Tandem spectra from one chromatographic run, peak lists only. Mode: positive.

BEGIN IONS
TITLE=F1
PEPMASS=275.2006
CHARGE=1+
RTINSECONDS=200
55.055 22
67.055 30
69.070 21
79.055 26
81.070 45
83.086 16
91.055 43
93.070 39
95.086 32
97.065 11
105.070 69
106.073 9
107.086 37
109.065 10
109.101 19
117.070 14
119.086 69
120.089 9
121.101 22
131.086 25
133.101 100
134.104 18
135.080 12
135.117 12
137.096 10
145.101 30
147.117 59
148.120 11
149.096 15
151.112 9
159.117 21
161.132 17
163.111 16
173.132 11
257.190 10
275.200 74
END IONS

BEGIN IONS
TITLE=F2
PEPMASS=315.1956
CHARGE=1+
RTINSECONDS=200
69.070 15
81.070 17
95.086 20
97.065 18
105.070 30
107.086 17
109.101 18
119.086 18
123.081 32
133.101 16
143.085 19
145.101 26
147.080 21
157.101 40
159.080 28
161.096 25
169.101 35
171.117 20
173.096 51
175.112 16
181.101 15
183.117 25
185.096 27
195.117 26
199.112 28
201.090 20
209.133 21
211.111 28
213.127 30
241.085 18
269.190 25
271.169 25
283.096 15
297.185 100
298.187 16
315.195 53
END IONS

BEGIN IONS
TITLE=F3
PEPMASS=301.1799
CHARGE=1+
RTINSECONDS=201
81.070 11
95.086 12
97.065 15
105.070 100
107.086 10
119.086 35
121.065 13
123.080 35
131.085 18
143.086 15
145.101 31
149.060 49
157.101 26
159.117 14
161.096 15
163.075 11
169.101 21
171.117 29
173.096 12
185.096 11
187.112 19
197.132 17
199.112 13
213.127 11
213.164 11
215.108 9
215.143 19
237.164 11
239.144 9
241.123 11
241.158 9
255.174 35
257.154 18
273.185 11
283.169 46
301.180 91
END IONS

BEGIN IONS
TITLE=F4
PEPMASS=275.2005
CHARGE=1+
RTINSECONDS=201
55.055 18
67.055 26
69.070 20
79.055 27
81.070 39
83.086 13
91.055 41
93.070 37
95.086 30
97.065 11
97.102 7
105.070 70
107.049 8
107.086 39
109.065 9
109.101 20
117.070 12
119.086 69
121.101 25
123.081 7
131.085 25
133.101 100
135.080 13
135.117 12
137.096 8
145.101 28
147.117 66
149.096 16
151.112 9
159.117 21
161.133 19
163.112 17
173.132 11
239.179 9
257.189 14
275.200 89
END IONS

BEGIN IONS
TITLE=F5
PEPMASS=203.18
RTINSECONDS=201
55.055 4
67.055 6
69.070 8
81.070 17
83.086 5
84.960 15
91.055 8
93.070 8
95.086 33
105.070 34
107.086 21
109.101 30
119.086 36
121.101 16
123.117 9
133.101 29
145.101 7
147.117 100
148.120 8
159.117 4
161.132 21
175.075 5
175.148 6
185.133 4
203.179 91
END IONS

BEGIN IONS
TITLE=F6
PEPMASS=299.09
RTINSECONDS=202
211.076 5
225.091 6
239.070 3
253.086 4
256.073 60
257.077 8
271.096 100
272.100 13
284.068 26
285.071 4
299.091 88
END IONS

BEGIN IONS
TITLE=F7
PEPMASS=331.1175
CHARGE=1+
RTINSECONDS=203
215.107 11
225.090 8
229.049 100
229.083 8
230.053 7
243.101 80
244.073 61
244.104 9
245.076 8
271.096 68
272.100 8
END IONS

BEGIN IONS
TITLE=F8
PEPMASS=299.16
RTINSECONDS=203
211.075 3
225.091 4
256.073 58
257.076 8
271.096 100
272.100 15
284.068 25
285.071 3
299.163 14
END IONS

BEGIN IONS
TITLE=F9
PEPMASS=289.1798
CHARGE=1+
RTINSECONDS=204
69.070 1
81.070 1
91.055 1
93.070 1
95.086 2
107.086 2
109.101 1
119.085 1
121.065 2
121.101 2
135.044 10
135.080 1
145.101 1
147.080 3
149.096 1
159.080 3
161.060 2
161.096 3
173.096 2
175.111 1
177.091 1
185.096 14
186.100 1
187.112 2
199.111 2
201.091 2
211.111 2
215.107 1
229.123 1
243.102 1
244.073 1
253.159 3
259.096 1
271.096 1
271.169 2
289.179 100
END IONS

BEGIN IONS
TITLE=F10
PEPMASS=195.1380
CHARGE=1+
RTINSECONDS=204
55.055 19
55.935 14
61.011 13
67.055 51
69.070 22
79.055 31
81.034 52
81.070 100
83.050 20
83.086 12
90.948 23
91.055 31
93.070 66
95.086 50
97.065 19
105.070 21
105.918 16
107.049 28
107.086 35
117.070 18
118.925 30
121.065 17
121.101 18
131.086 18
133.101 33
135.080 26
135.117 57
136.935 17
137.096 16
149.132 25
151.958 15
159.117 29
163.075 18
177.127 17
185.006 15
195.138 20
END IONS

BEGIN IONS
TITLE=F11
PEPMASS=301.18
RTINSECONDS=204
83.050 12
95.086 21
97.065 18
105.070 86
107.086 12
109.101 12
119.086 38
121.065 23
123.080 35
131.086 18
133.101 15
135.081 14
143.085 13
145.101 36
147.080 16
149.060 47
157.101 29
159.116 15
161.096 15
169.101 20
171.117 36
173.096 18
185.096 15
187.111 23
195.117 12
197.132 22
199.112 15
213.127 14
213.162 13
215.143 18
237.163 13
255.174 36
257.076 11
257.153 19
283.169 46
301.180 100
END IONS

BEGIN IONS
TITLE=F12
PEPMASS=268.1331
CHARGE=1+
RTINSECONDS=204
67.055 1
74.097 1
81.070 1
93.070 1
95.086 1
185.096 9
213.127 1
225.112 1
245.046 1
253.109 15
254.113 2
268.133 100
END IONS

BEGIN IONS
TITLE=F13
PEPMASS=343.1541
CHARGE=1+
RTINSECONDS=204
105.070 7
131.049 11
133.065 10
137.059 18
151.075 4
161.059 100
162.063 7
163.075 17
175.075 36
176.079 4
181.050 9
205.101 6
233.096 15
234.101 5
235.075 5
237.091 12
252.077 7
261.090 16
262.096 7
264.077 5
265.086 58
265.121 12
266.090 10
267.101 13
278.094 14
279.101 5
283.133 5
284.104 8
293.117 36
294.121 6
296.103 4
297.111 20
299.128 4
310.119 5
311.127 58
312.132 11
END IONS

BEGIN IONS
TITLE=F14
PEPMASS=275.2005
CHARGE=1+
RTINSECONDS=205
55.055 20
67.055 27
69.070 26
79.055 28
81.070 49
83.086 17
91.055 46
93.070 38
95.086 33
97.065 9
105.070 78
107.049 12
107.086 36
109.065 9
109.101 18
117.070 12
119.086 77
121.065 10
121.101 26
131.085 26
133.101 81
134.104 8
135.080 12
135.117 13
137.096 8
145.101 32
147.117 90
149.096 17
157.101 11
159.117 24
161.132 19
163.112 13
173.132 17
239.179 8
257.189 16
275.200 100
END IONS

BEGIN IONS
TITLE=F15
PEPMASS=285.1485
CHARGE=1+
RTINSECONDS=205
63.000 3
81.070 4
201.091 100
202.094 11
225.090 7
225.127 3
239.106 6
239.143 4
252.114 19
253.085 6
253.117 3
267.138 57
268.141 8
285.148 6
END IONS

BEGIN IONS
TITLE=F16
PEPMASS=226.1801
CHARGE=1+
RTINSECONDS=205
55.055 25
57.071 23
67.055 28
69.070 28
71.050 8
71.086 12
72.081 12
79.055 10
81.070 62
83.086 70
85.065 8
86.061 8
93.070 25
95.086 58
97.065 20
97.101 45
100.076 15
107.086 48
109.101 16
110.097 9
111.080 16
114.092 14
121.101 37
124.112 15
125.096 13
131.085 12
135.117 10
138.128 10
163.148 53
164.152 7
173.133 13
180.174 100
181.159 17
181.178 10
198.185 10
226.180 31
END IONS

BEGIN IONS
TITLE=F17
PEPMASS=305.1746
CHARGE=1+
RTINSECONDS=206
81.070 8
83.049 16
93.070 7
95.086 12
105.070 13
107.085 11
109.101 7
119.086 16
121.065 13
121.101 13
123.080 15
131.086 8
133.101 16
145.101 14
151.075 7
159.116 18
161.096 13
163.075 13
173.132 12
175.111 21
177.127 7
183.117 18
187.112 8
191.142 11
201.127 87
205.122 13
211.112 20
217.158 14
219.138 24
229.122 29
241.157 11
247.133 100
248.136 12
259.169 18
287.164 31
305.172 32
END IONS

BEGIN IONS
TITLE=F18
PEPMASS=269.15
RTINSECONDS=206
81.070 4
185.096 100
186.099 11
213.127 15
225.112 4
251.142 5
253.109 40
254.112 11
END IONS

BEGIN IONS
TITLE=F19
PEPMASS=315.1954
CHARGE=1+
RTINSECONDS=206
55.055 38
69.034 12
83.050 100
93.070 13
95.086 11
97.065 13
105.070 13
107.086 26
109.065 13
109.101 13
119.086 19
121.101 21
123.081 16
133.101 24
135.080 35
135.117 13
145.101 20
149.096 26
151.112 13
159.080 19
159.117 14
161.096 15
163.075 39
163.112 13
171.116 13
173.096 14
177.091 92
183.117 15
185.132 12
187.112 11
189.127 12
213.127 13
283.096 15
287.164 45
297.185 37
315.195 68
END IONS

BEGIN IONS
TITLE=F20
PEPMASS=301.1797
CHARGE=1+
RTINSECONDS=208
69.070 12
81.070 12
93.070 11
95.086 22
97.065 19
105.070 100
119.086 38
121.065 24
123.080 32
131.085 21
133.101 12
135.080 13
143.085 13
145.101 35
147.081 12
149.060 44
157.101 25
159.116 14
161.096 17
163.075 13
169.101 19
171.116 31
173.096 14
187.112 23
197.132 19
199.112 13
201.128 11
213.127 18
215.107 11
215.142 23
237.163 12
241.085 13
255.174 37
257.153 15
283.169 44
301.179 99
END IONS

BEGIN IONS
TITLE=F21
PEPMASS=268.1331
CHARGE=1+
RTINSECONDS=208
67.055 1
81.070 3
93.070 1
95.086 2
107.086 2
185.096 40
213.127 6
251.143 2
253.109 15
254.113 2
268.133 100
END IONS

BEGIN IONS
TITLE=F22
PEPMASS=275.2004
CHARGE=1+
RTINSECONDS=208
55.055 24
67.055 28
69.034 10
69.070 28
79.055 25
81.070 51
83.050 10
83.086 17
91.054 46
93.070 41
95.086 41
105.070 88
107.049 11
107.086 39
109.065 10
109.101 22
117.070 19
119.086 76
121.101 25
131.086 32
133.101 99
135.080 10
135.117 16
143.085 10
145.101 34
147.117 83
149.096 17
159.116 28
161.132 21
163.111 14
173.133 15
188.083 20
201.091 13
229.122 62
257.189 14
275.200 100
END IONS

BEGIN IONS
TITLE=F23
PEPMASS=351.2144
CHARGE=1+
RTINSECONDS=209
67.055 2
79.054 2
81.070 2
91.054 2
93.070 3
95.086 3
99.044 3
105.070 2
107.085 2
109.100 3
121.101 3
139.077 2
145.101 2
149.097 2
232.129 2
333.199 3
351.214 100
END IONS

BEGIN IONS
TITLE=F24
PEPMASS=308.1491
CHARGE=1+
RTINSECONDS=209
81.070 4
107.086 3
139.039 3
178.050 7
192.066 3
262.143 31
263.146 4
290.138 100
291.142 12
308.149 7
END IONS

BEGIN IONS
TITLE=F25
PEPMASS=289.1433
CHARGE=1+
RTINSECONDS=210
147.080 3
173.096 4
188.083 4
202.098 4
217.085 13
229.122 100
230.125 11
END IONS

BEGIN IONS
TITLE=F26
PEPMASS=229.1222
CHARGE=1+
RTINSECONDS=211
57.034 1
67.055 4
81.070 1
95.086 3
109.101 8
131.085 2
145.101 3
159.080 4
159.116 2
167.086 2
169.101 4
171.080 2
172.088 4
173.096 5
174.099 1
179.086 5
182.072 1
183.080 2
185.097 1
186.104 13
187.075 7
187.110 3
188.083 39
189.090 9
196.088 3
197.096 16
198.103 9
199.074 2
199.111 5
201.091 19
201.127 14
202.094 1
211.111 8
214.098 25
215.102 4
229.122 100
END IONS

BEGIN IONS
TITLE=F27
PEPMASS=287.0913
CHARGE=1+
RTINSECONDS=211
213.091 15
215.106 3
241.086 100
242.089 13
259.096 63
260.099 8
END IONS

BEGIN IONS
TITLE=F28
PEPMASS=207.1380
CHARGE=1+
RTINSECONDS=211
69.070 15
81.070 14
85.029 20
85.065 23
93.070 18
95.049 18
95.086 17
97.065 34
105.070 18
107.086 28
109.065 100
109.102 15
111.081 91
115.964 38
119.049 21
119.085 37
121.101 28
123.080 35
123.117 13
133.101 24
137.096 20
147.044 22
147.080 15
147.117 55
149.096 34
151.075 53
161.096 17
161.132 27
164.046 20
165.127 29
171.117 29
174.104 16
179.070 20
184.969 32
189.127 52
207.138 69
END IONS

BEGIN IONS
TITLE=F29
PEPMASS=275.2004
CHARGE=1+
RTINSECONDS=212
55.055 17
67.055 24
69.070 23
79.055 18
81.070 46
91.055 35
93.070 37
95.086 29
105.070 65
107.086 40
109.065 7
109.101 13
117.070 12
119.086 68
121.101 20
123.081 15
131.085 34
133.101 71
135.080 13
135.117 13
145.101 30
147.117 64
149.096 13
157.101 14
159.117 31
161.096 7
161.132 26
173.096 7
173.132 16
187.111 8
201.091 14
215.106 23
226.894 12
229.122 15
257.190 8
275.200 100
END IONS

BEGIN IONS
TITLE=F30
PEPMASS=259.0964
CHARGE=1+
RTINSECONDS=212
213.091 19
241.086 100
242.089 15
259.096 57
END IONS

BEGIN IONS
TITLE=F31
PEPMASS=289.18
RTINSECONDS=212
81.070 9
93.070 6
95.086 12
107.086 10
119.086 8
121.065 8
121.101 15
123.080 9
123.117 10
133.101 7
135.080 7
137.059 100
145.101 7
147.080 7
147.116 6
149.059 7
151.076 8
159.080 6
161.060 8
163.075 41
165.127 84
166.131 5
175.111 6
191.106 9
203.106 77
204.110 7
214.095 7
229.122 71
230.125 8
241.086 8
242.088 20
243.092 24
260.100 10
261.102 16
271.168 10
289.179 36
END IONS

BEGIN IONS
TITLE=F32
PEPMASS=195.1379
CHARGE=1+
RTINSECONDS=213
55.055 11
67.055 48
69.070 17
71.050 8
79.055 28
81.034 18
81.070 100
83.050 12
83.086 15
85.029 12
85.065 6
90.948 6
91.054 30
93.070 62
95.050 9
95.086 40
97.065 15
105.070 10
107.086 33
109.101 6
111.081 8
117.070 16
118.925 7
119.086 9
121.065 11
121.101 13
131.085 16
133.101 44
135.080 7
135.117 61
136.935 5
149.132 26
151.111 8
159.117 23
177.127 19
195.137 27
END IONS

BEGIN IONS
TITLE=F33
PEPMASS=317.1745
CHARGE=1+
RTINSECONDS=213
81.070 15
95.086 16
107.086 18
109.101 18
119.086 17
121.065 17
133.101 32
147.080 14
159.080 17
159.117 19
161.096 17
171.116 14
173.096 22
173.132 17
175.112 13
183.116 16
187.112 19
189.127 15
201.090 25
201.127 47
211.113 14
215.106 13
219.137 18
229.087 13
229.122 33
229.157 16
234.088 12
239.142 15
247.133 26
253.159 19
261.149 13
271.169 29
281.153 22
299.164 100
300.167 14
317.175 26
END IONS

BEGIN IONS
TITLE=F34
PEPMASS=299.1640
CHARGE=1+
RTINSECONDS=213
81.070 15
95.086 30
107.086 16
109.101 17
121.065 19
121.101 14
133.101 32
147.080 17
159.080 18
161.060 20
171.080 14
173.096 15
175.075 17
183.117 14
185.096 26
187.112 18
197.096 27
201.091 23
211.112 24
223.112 19
224.119 16
225.091 16
225.128 16
238.134 25
239.106 16
239.143 40
241.122 21
253.086 18
253.158 35
256.073 15
263.143 15
267.102 27
271.097 34
281.153 44
284.103 16
299.164 100
END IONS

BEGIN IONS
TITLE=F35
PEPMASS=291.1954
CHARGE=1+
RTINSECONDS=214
55.055 26
57.034 21
67.055 26
79.055 26
81.070 34
91.055 15
93.070 55
95.086 41
97.101 19
105.070 62
107.086 37
109.101 34
119.086 100
121.065 20
121.101 27
123.080 60
131.086 25
133.101 53
135.081 22
137.096 54
143.085 16
145.101 25
147.080 24
147.116 17
149.096 20
157.101 15
161.096 60
163.111 18
165.091 32
171.117 15
173.132 24
175.111 24
245.190 41
263.200 28
273.184 69
291.194 25
END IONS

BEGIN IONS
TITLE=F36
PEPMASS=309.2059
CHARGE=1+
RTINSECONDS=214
55.055 23
57.034 16
67.055 20
79.055 24
81.070 41
83.086 17
91.055 15
93.070 37
95.086 34
97.102 25
105.070 49
107.086 39
109.101 29
119.086 83
121.065 17
121.101 25
123.080 60
125.096 25
131.085 25
133.101 64
137.096 43
143.085 16
145.101 23
147.080 17
149.096 15
161.096 64
163.112 15
165.091 29
173.132 24
175.112 19
193.123 16
227.179 19
245.189 56
263.200 49
273.185 100
291.195 34
END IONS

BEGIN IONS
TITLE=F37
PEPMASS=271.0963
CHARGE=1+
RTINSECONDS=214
165.070 4
183.080 6
211.075 100
212.079 11
229.086 6
239.070 29
240.074 4
243.101 4
256.073 44
257.076 6
271.096 34
END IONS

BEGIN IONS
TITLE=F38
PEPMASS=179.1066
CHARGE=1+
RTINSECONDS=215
59.050 6
67.055 6
79.055 4
81.070 11
91.054 10
93.070 33
95.086 8
105.070 15
107.086 49
119.086 9
121.065 23
133.101 100
134.104 9
135.117 6
137.060 6
161.096 72
161.132 5
162.099 6
179.106 62
END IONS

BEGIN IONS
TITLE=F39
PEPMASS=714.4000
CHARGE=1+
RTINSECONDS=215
227.036 5
229.052 7
239.073 3
245.047 62
257.083 10
259.062 3
265.074 3
266.058 9
267.067 100
268.071 6
271.063 8
273.041 5
275.057 5
284.069 5
285.078 38
331.134 3
332.143 4
348.147 4
349.146 58
350.150 5
367.156 33
385.166 4
END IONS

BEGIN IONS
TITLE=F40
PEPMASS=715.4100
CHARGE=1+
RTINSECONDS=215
227.036 6
229.052 7
245.047 72
246.050 8
257.083 12
259.062 3
266.058 6
267.067 100
268.071 15
271.062 6
273.041 5
275.056 5
284.069 4
285.078 39
286.081 6
331.136 4
349.146 56
350.149 13
367.156 31
368.159 8
385.165 3
END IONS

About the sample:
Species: Euphorbiaceae
Acquired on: Q-Exactive Plus
Preparation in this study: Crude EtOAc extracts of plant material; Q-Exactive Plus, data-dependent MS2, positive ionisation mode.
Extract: ethyl acetate
Setting: New Caledonia
Material: plant crude extract
Method: Q-Exactive Plus, ddMS2, positive mode
Data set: New Caledonian Euphorbiaceae part1
Tags: euphorbiaceae, new-caledonia
